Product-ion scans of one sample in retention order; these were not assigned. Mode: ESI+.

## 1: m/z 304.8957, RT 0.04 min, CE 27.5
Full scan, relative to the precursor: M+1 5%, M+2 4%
90.9773 <100>

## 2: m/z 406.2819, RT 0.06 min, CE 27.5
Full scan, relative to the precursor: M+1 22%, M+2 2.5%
64.9068 <8>, 65.9797 <13>, 65.9812 <100>, 90.1150 <8>, 97.0077 <34>, 139.9081 <8>, 153.1212 <9>, 164.9210 <27>, 174.8628 <7>, 185.0813 <27>, 193.0533 <8>, 221.0706 <8>, 236.7919 <8>, 316.0775 <8>, 368.7837 <8>, 378.7565 <8>

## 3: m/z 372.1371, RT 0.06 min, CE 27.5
72.0524 <20>, 90.9772 <36>, 95.8941 <21>, 97.0074 <100>, 97.0184 <18>, 98.9847 <64>, 142.8759 <20>, 162.8956 <22>, 174.9926 <56>, 251.0003 <27>, 327.0789 <63>

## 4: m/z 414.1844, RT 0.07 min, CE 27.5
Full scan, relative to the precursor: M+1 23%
90.9773 <69>, 97.0058 <59>, 97.0091 <57>, 102.1284 <32>, 109.8479 <24>, 164.9207 <42>, 168.2009 <31>, 327.0786 <100>, 395.9159 <28>, 399.9846 <30>

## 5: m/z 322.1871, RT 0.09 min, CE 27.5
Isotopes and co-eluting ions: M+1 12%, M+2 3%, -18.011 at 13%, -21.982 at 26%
80.1087 <48>, 89.0607 <44>, 107.9675 <69>, 115.9035 <42>, 125.8451 <47>, 164.9203 <51>, 175.8670 <47>, 187.0969 <100>, 259.0516 <41>, 314.3304 <49>

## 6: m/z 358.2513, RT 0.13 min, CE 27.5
66.0566 <26>, 66.0585 <96>, 90.9773 <11>, 91.0549 <87>, 97.0061 <18>, 139.9826 <12>, 149.0237 <53>, 151.1870 <9>, 153.8566 <10>, 164.9209 <100>, 215.0837 <41>, 221.9380 <16>, 222.8797 <33>, 231.8184 <11>, 245.8507 <10>, 275.1417 <14>, 327.4004 <11>, 351.6945 <11>

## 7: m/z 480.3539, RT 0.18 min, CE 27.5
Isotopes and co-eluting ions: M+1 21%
53.9326 <28>, 79.0957 <27>, 90.9773 <52>, 97.0071 <100>, 164.9208 <49>, 180.1922 <32>, 216.9229 <45>, 253.1428 <28>, 306.8530 <55>

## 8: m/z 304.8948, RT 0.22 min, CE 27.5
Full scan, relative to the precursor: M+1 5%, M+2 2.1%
90.9773 <100>, 97.0060 <4>, 97.0091 <3>

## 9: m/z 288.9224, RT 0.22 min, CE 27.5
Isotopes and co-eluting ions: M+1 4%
90.9773 <100>, 97.0080 <4>, 220.9350 <19>

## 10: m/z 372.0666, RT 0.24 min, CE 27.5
51.9509 <25>, 88.0957 <32>, 90.9773 <35>, 97.0073 <100>, 98.9849 <73>, 174.9923 <32>, 276.1291 <33>, 327.0794 <59>, 342.0851 <30>, 360.1111 <32>

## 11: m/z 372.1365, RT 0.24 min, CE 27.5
73.9965 <22>, 90.9773 <100>, 97.0068 <70>, 98.9848 <56>, 111.9304 <27>, 174.9930 <50>, 251.0013 <34>, 317.0276 <22>, 327.0783 <54>

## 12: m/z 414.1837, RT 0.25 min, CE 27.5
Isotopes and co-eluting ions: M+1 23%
88.1201 <29>, 90.9773 <88>, 97.0059 <97>, 97.0092 <51>, 102.1284 <35>, 129.9171 <33>, 139.9679 <29>, 143.0268 <31>, 182.1460 <31>, 327.0780 <100>, 369.1258 <56>, 406.3156 <35>

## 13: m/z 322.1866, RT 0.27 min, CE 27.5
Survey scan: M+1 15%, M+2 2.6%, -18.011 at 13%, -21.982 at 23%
80.9095 <19>, 97.0072 <100>, 143.0711 <25>, 180.8949 <24>, 187.0970 <75>, 202.8287 <25>, 215.2178 <22>, 307.8066 <21>, 315.2865 <26>

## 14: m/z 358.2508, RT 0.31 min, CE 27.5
52.0428 <10>, 58.8883 <9>, 65.9255 <64>, 65.9274 <65>, 90.9773 <12>, 91.0549 <100>, 93.0265 <10>, 97.0071 <44>, 103.9461 <10>, 149.0236 <44>, 160.0795 <10>, 164.9208 <89>, 209.0813 <15>, 222.8795 <37>, 246.0809 <11>, 275.1416 <12>

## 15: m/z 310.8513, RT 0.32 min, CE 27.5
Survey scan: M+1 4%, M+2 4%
96.9227 <3>, 97.0064 <9>, 97.0093 <4>, 106.9513 <6>, 117.9482 <3>, 163.1483 <4>, 164.9210 <100>, 179.8610 <3>, 210.8502 <3>

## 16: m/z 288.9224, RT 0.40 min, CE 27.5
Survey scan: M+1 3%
90.9773 <100>, 97.0077 <4>, 220.9350 <20>

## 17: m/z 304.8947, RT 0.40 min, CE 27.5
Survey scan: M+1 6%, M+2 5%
90.9773 <100>, 97.0056 <3>, 97.0088 <3>

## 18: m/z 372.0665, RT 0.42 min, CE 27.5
51.8983 <26>, 61.0591 <32>, 63.9425 <24>, 81.9448 <29>, 97.0066 <100>, 98.9848 <90>, 100.8978 <27>, 120.1503 <30>, 129.0549 <30>, 138.0395 <28>, 174.9924 <71>, 214.2373 <38>, 305.7146 <30>, 327.0769 <36>, 345.2664 <30>

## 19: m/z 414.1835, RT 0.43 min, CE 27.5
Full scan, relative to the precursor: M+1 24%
65.8811 <100>, 90.9774 <19>, 97.0076 <32>, 142.1814 <8>, 158.8054 <8>, 164.9212 <17>, 191.1318 <8>, 208.9601 <8>, 211.9361 <8>, 313.9140 <8>, 327.0786 <22>, 369.1244 <13>, 376.8749 <9>

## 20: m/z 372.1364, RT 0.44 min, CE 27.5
88.1189 <35>, 90.9773 <86>, 97.0060 <51>, 97.0087 <83>, 98.9847 <100>, 121.0090 <34>, 174.9926 <44>, 178.0593 <33>, 205.9536 <37>, 235.0785 <31>, 327.0784 <66>

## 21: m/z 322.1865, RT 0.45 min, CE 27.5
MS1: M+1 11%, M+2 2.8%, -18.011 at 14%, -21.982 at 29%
68.8906 <18>, 90.9772 <36>, 97.0061 <74>, 97.0094 <40>, 107.9675 <27>, 146.8397 <23>, 164.9210 <23>, 187.0969 <100>, 249.9686 <26>, 277.0425 <20>, 288.1197 <19>, 293.7969 <23>

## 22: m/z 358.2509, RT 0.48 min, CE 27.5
66.0392 <100>, 77.0444 <8>, 80.9518 <8>, 91.0549 <80>, 97.0067 <30>, 149.0237 <27>, 164.9210 <70>, 215.0834 <15>, 220.9353 <9>, 222.8798 <30>, 275.1406 <11>, 303.6711 <11>

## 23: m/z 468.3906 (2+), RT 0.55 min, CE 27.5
65.9814 <100>, 89.0604 <61>, 93.8550 <8>, 97.0080 <34>, 128.9540 <25>, 133.0863 <62>, 177.1124 <15>, 195.1222 <10>, 196.9617 <11>, 216.9231 <17>, 283.1749 <40>, 414.4460 <9>, 435.8521 <9>, 474.2224 <10>, 477.1607 <9>, 478.9000 <9>, 493.2162 <10>, 496.2498 <9>, 507.4073 <10>, 678.3475 <9>, 777.9918 <11>, 908.3459 <10>

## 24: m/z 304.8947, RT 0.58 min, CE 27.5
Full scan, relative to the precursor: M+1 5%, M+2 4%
90.9773 <100>, 97.0077 <3>

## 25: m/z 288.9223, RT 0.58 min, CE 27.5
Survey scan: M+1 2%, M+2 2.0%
65.9984 <6>, 66.0004 <7>, 90.9773 <100>, 97.0065 <4>, 220.9348 <14>

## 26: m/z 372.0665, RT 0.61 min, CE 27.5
63.8923 <11>, 65.9879 <100>, 65.9898 <21>, 86.9952 <9>, 90.9775 <12>, 97.0076 <42>, 98.9848 <24>, 139.1128 <9>, 151.0083 <10>, 154.8452 <10>, 174.9927 <19>

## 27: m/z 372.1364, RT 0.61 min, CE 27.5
51.0386 <16>, 65.8807 <75>, 65.8827 <100>, 86.0548 <14>, 90.9773 <56>, 94.9954 <13>, 97.0078 <59>, 98.9848 <36>, 165.9464 <14>, 174.9925 <28>, 178.8970 <14>, 181.8625 <15>, 251.0010 <17>, 317.0834 <17>, 322.8825 <15>, 327.0785 <23>

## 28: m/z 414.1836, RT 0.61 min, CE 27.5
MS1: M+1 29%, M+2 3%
60.0705 <19>, 60.9863 <16>, 82.0509 <19>, 82.9456 <31>, 90.9773 <43>, 97.0072 <100>, 164.9207 <39>, 293.9322 <20>, 327.0786 <55>, 370.1191 <20>, 373.6886 <21>, 387.9119 <19>

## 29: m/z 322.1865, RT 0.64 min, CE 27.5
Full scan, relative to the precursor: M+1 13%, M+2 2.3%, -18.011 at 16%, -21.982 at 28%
52.9050 <30>, 64.9458 <33>, 76.9982 <34>, 84.1111 <31>, 87.0611 <35>, 87.0810 <30>, 90.9773 <66>, 96.9460 <34>, 97.0074 <100>, 107.9673 <44>, 130.0205 <31>, 137.0161 <36>, 178.1370 <32>, 187.0968 <77>, 263.7200 <34>

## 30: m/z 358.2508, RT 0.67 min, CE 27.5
91.0549 <87>, 97.0050 <13>, 97.0080 <31>, 113.8884 <15>, 122.8338 <9>, 124.0954 <11>, 139.8727 <11>, 149.0236 <39>, 164.9209 <100>, 215.0839 <37>, 222.8792 <53>, 258.8302 <13>

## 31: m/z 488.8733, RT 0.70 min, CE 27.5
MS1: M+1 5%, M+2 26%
50.9565 <11>, 66.0344 <37>, 66.0364 <100>, 70.0489 <10>, 80.9486 <32>, 97.0050 <11>, 97.0078 <45>, 162.0989 <13>, 226.8784 <14>, 250.9836 <14>, 354.0538 <14>, 356.2288 <14>

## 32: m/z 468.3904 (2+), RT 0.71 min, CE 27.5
66.3548 <68>, 66.3568 <52>, 89.0604 <86>, 97.0082 <24>, 133.0863 <100>, 149.1174 <17>, 172.0366 <15>, 177.1122 <34>, 203.4068 <18>, 205.7883 <14>, 255.2406 <15>, 272.0853 <15>, 282.8348 <19>, 283.1753 <71>, 286.1082 <17>, 299.6573 <16>, 457.4272 <15>, 484.2967 <16>, 512.6927 <14>, 529.1405 <19>, 601.3694 <15>, 653.8157 <18>

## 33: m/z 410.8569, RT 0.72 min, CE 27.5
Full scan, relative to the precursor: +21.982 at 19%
65.0750 <19>, 78.9328 <20>, 80.9486 <37>, 97.0062 <50>, 97.0089 <31>, 142.9586 <22>, 153.9824 <21>, 190.0129 <26>, 327.0790 <100>, 343.3761 <22>, 369.1268 <29>

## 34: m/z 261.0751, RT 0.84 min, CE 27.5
80.9486 <15>, 82.9456 <33>, 135.0030 <20>, 217.0859 <11>, 217.1049 <15>, 229.1053 <9>, 243.1014 <63>, 261.0762 <100>

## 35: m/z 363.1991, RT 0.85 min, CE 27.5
66.0416 <2>, 90.9773 <32>, 158.9644 <20>, 226.9517 <2>, 363.1996 <100>

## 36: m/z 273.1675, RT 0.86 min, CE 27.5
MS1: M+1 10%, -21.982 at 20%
161.1005 <1>, 273.1677 <100>

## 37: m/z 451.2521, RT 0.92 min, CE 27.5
57.0707 <3>, 83.0499 <13>, 117.0105 <10>, 135.0210 <5>, 147.0208 <4>, 165.0316 <25>, 175.0159 <9>, 181.0266 <3>, 231.0785 <5>, 275.0687 <9>, 313.1207 <6>, 321.0295 <10>, 331.1312 <100>, 339.0400 <11>, 369.1836 <5>, 377.0923 <39>, 387.1939 <20>, 395.1029 <49>, 433.1551 <24>, 451.2529 <21>

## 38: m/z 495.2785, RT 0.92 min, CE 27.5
55.0144 <6>, 55.0309 <3>, 59.0500 <4>, 80.9486 <2>, 89.0604 <2>, 96.9226 <2>, 97.0054 <4>, 97.0088 <6>, 134.0431 <2>, 185.0306 <2>, 264.3062 <2>, 331.1058 <3>, 361.6934 <2>, 431.1578 <2>, 495.2786 <100>

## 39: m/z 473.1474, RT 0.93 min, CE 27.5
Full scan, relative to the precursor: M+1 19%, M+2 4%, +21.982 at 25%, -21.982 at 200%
59.0500 <2>, 97.0077 <1>, 409.1760 <42>, 417.0854 <4>, 473.1476 <100>

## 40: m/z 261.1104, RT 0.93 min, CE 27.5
65.9523 <1>, 65.9538 <4>, 80.9485 <1>, 82.9456 <1>, 97.0066 <1>, 111.0446 <1>, 139.0732 <1>, 143.0642 <1>, 176.9501 <5>, 194.9602 <2>, 217.1051 <1>, 234.0081 <4>, 243.1016 <2>, 261.1105 <100>

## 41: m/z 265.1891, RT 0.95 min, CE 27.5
59.0500 <1>, 80.9486 <2>, 181.0652 <4>, 191.1048 <1>, 265.1892 <100>

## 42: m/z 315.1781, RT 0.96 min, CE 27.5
62.9826 <3>, 80.9486 <79>, 82.9456 <22>, 86.9556 <3>, 91.0550 <2>, 97.0061 <7>, 121.1013 <2>, 138.9067 <7>, 171.1492 <3>, 196.8651 <4>, 198.8628 <7>, 203.1277 <3>, 212.2014 <6>, 230.9613 <14>, 315.1782 <100>

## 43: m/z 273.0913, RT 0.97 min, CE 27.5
96.9223 <1>, 97.0086 <1>, 255.1747 <1>, 273.0916 <100>

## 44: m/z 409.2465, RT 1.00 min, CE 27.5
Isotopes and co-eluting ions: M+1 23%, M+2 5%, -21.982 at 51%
66.0034 <11>, 66.0052 <37>, 80.9318 <4>, 96.9225 <9>, 97.0071 <14>, 101.0603 <21>, 112.8688 <3>, 160.0430 <6>, 217.0651 <7>, 217.0777 <4>, 321.0914 <5>, 354.7697 <4>, 409.2469 <100>

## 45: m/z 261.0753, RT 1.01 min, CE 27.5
55.9012 <19>, 57.0707 <29>, 80.9486 <33>, 82.9456 <100>, 85.1020 <23>, 91.0549 <29>, 95.0442 <20>, 97.0086 <43>, 143.0644 <25>, 145.1318 <19>, 173.0967 <95>, 176.9500 <42>, 196.8657 <25>, 209.2203 <21>, 217.1050 <30>, 234.0075 <33>, 243.1022 <48>, 243.1383 <21>, 261.0759 <47>

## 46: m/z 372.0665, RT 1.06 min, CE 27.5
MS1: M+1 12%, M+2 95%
59.0501 <5>, 69.9677 <4>, 80.9485 <14>, 97.0082 <13>, 98.1112 <4>, 98.9411 <4>, 98.9848 <100>, 138.9067 <4>, 159.0421 <19>, 174.9925 <86>, 235.0505 <16>, 251.0007 <33>, 305.7213 <4>, 327.0092 <7>, 327.0798 <8>

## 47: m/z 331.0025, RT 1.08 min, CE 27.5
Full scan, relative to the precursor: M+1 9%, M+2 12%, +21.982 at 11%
97.0079 <3>, 98.9848 <100>, 159.0421 <26>, 174.9926 <8>, 176.9896 <14>, 314.2226 <3>

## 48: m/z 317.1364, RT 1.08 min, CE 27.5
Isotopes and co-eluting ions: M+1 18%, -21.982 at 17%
57.0708 <2>, 76.8940 <2>, 80.9486 <43>, 82.9456 <27>, 97.0064 <3>, 97.0089 <2>, 115.0436 <2>, 138.9071 <2>, 140.9039 <3>, 155.0706 <7>, 187.1480 <2>, 190.1681 <2>, 198.8620 <4>, 200.8599 <2>, 222.1098 <2>, 237.8422 <2>, 238.1769 <2>, 257.1374 <2>, 261.0739 <4>, 272.6978 <2>, 311.2854 <2>, 317.1367 <100>

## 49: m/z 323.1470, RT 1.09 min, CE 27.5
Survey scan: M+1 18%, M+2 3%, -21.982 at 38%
65.8981 <1>, 72.8974 <1>, 80.9486 <28>, 97.0078 <4>, 104.0001 <1>, 118.8597 <1>, 128.9293 <1>, 138.9066 <2>, 172.1576 <1>, 191.0455 <1>, 196.8655 <3>, 214.2692 <1>, 251.1257 <15>, 323.1470 <100>

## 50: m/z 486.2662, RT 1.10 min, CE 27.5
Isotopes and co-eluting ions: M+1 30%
119.0860 <100>, 135.0807 <3>, 441.2091 <5>

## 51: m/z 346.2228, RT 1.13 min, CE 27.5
71.8762 <37>, 85.9929 <34>, 91.0549 <67>, 91.1146 <28>, 97.0065 <100>, 98.9849 <88>, 100.8951 <31>, 113.0602 <34>, 129.0964 <34>, 139.9294 <38>, 239.9014 <36>, 327.2549 <37>

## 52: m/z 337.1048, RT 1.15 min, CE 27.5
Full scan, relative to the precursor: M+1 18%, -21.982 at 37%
80.9486 <18>, 82.9456 <12>, 97.0064 <7>, 226.7640 <3>, 318.0466 <3>, 333.0902 <3>, 337.1053 <100>

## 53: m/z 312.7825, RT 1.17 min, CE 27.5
57.0708 <3>, 80.9486 <85>, 91.0549 <100>, 97.0067 <9>, 138.9068 <8>, 149.0236 <29>, 159.0210 <6>, 191.0707 <6>, 196.8659 <10>, 209.0813 <5>, 215.0838 <5>, 275.1420 <4>

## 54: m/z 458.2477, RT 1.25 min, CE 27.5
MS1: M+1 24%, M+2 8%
80.9485 <71>, 91.9517 <11>, 93.0294 <10>, 97.0056 <20>, 97.0086 <19>, 110.9160 <11>, 119.0859 <43>, 164.9210 <48>, 196.8649 <15>, 206.8946 <29>, 210.2658 <10>, 222.8797 <58>, 224.8764 <41>, 275.1065 <11>, 282.8351 <20>, 288.9008 <11>, 301.0643 <11>, 357.1269 <100>, 398.1573 <10>, 417.1850 <24>, 422.4217 <10>, 423.2726 <11>

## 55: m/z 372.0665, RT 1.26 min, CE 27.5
80.9485 <62>, 82.1150 <33>, 82.9456 <38>, 84.0895 <30>, 97.0066 <100>, 97.0093 <33>, 98.9848 <73>, 174.9926 <47>, 327.0792 <58>, 331.3816 <31>

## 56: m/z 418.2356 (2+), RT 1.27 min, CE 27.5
66.2440 <6>, 66.2458 <24>, 68.6792 <3>, 80.9486 <3>, 96.9223 <4>, 97.0065 <8>, 98.9195 <3>, 101.0603 <4>, 119.0859 <3>, 120.0896 <4>, 122.3933 <3>, 164.9209 <14>, 275.0683 <4>, 331.1310 <100>, 331.1511 <6>, 387.1938 <59>, 526.3647 <3>

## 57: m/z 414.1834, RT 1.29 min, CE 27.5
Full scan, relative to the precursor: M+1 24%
72.0008 <30>, 80.9486 <73>, 82.9455 <64>, 90.9774 <31>, 97.0077 <94>, 103.0759 <88>, 180.8951 <78>, 250.9902 <34>, 254.7220 <33>, 262.9598 <33>, 315.0028 <37>, 327.0784 <100>

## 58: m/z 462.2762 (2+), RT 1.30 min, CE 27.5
65.9926 <42>, 65.9945 <53>, 80.9486 <24>, 82.9456 <11>, 88.1127 <13>, 97.0074 <34>, 98.2110 <8>, 110.7151 <9>, 119.0860 <100>, 119.0899 <14>, 120.0894 <60>, 122.0798 <8>, 135.0810 <17>, 136.0840 <17>, 165.9475 <8>, 167.0555 <9>, 501.3983 <9>, 538.9998 <9>, 624.5440 <10>, 757.8123 <12>, 784.0013 <9>, 914.8591 <10>

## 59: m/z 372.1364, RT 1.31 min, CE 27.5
50.9076 <12>, 66.0669 <46>, 66.0688 <100>, 80.9486 <55>, 97.0061 <22>, 97.0088 <19>, 98.9848 <47>, 157.8837 <14>, 174.9926 <41>, 176.8820 <13>, 196.8659 <13>, 291.0562 <13>, 307.2867 <15>, 327.0787 <30>

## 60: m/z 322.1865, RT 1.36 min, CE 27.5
69.8869 <22>, 77.8947 <21>, 80.9486 <57>, 97.0062 <100>, 97.0095 <52>, 102.1245 <24>, 118.0162 <22>, 173.1995 <22>, 187.0970 <43>, 260.0246 <24>

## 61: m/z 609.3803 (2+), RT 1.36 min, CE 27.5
87.0448 <8>, 89.0604 <22>, 97.0055 <6>, 97.0082 <15>, 105.0705 <100>, 106.4243 <6>, 111.4740 <5>, 117.9719 <5>, 120.5533 <5>, 130.4001 <5>, 133.0862 <31>, 177.1135 <7>, 184.4916 <6>, 225.1284 <12>, 234.6822 <5>, 235.0361 <6>, 251.1443 <7>, 279.4462 <5>, 418.5192 <6>, 433.6279 <6>, 611.9330 <6>, 1027.0253 <7>

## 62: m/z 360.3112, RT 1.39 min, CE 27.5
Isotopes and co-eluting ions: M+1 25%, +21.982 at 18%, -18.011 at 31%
60.9423 <20>, 64.0498 <19>, 80.9485 <34>, 96.9225 <28>, 97.0071 <75>, 98.9195 <45>, 120.1300 <20>, 128.9539 <27>, 135.1174 <23>, 164.9208 <100>, 166.9162 <25>, 182.0961 <28>, 194.9604 <26>, 208.2256 <20>, 224.8770 <75>

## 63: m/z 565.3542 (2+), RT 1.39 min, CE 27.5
87.0448 <6>, 89.0603 <14>, 94.7199 <4>, 97.0057 <8>, 97.0088 <7>, 105.0705 <100>, 117.5431 <4>, 121.0653 <4>, 133.0864 <20>, 147.0804 <5>, 166.2423 <5>, 172.3559 <4>, 177.1126 <5>, 201.9571 <4>, 222.7580 <5>, 225.1278 <7>, 362.9886 <4>, 377.8101 <4>, 459.4615 <4>, 610.9432 <4>, 730.5920 <4>, 1080.2596 <4>

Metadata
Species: Homo sapiens
Instrument: Thermo Q Exactive Orbitrap
Sample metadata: method: ACN phase; reversed phase C18; positive mode; treatment: adipogenic differentiation cocktail; extract: ACN phase; material: Adipocyte spheroids; strain: TERT-hWA; time: day 19
Title: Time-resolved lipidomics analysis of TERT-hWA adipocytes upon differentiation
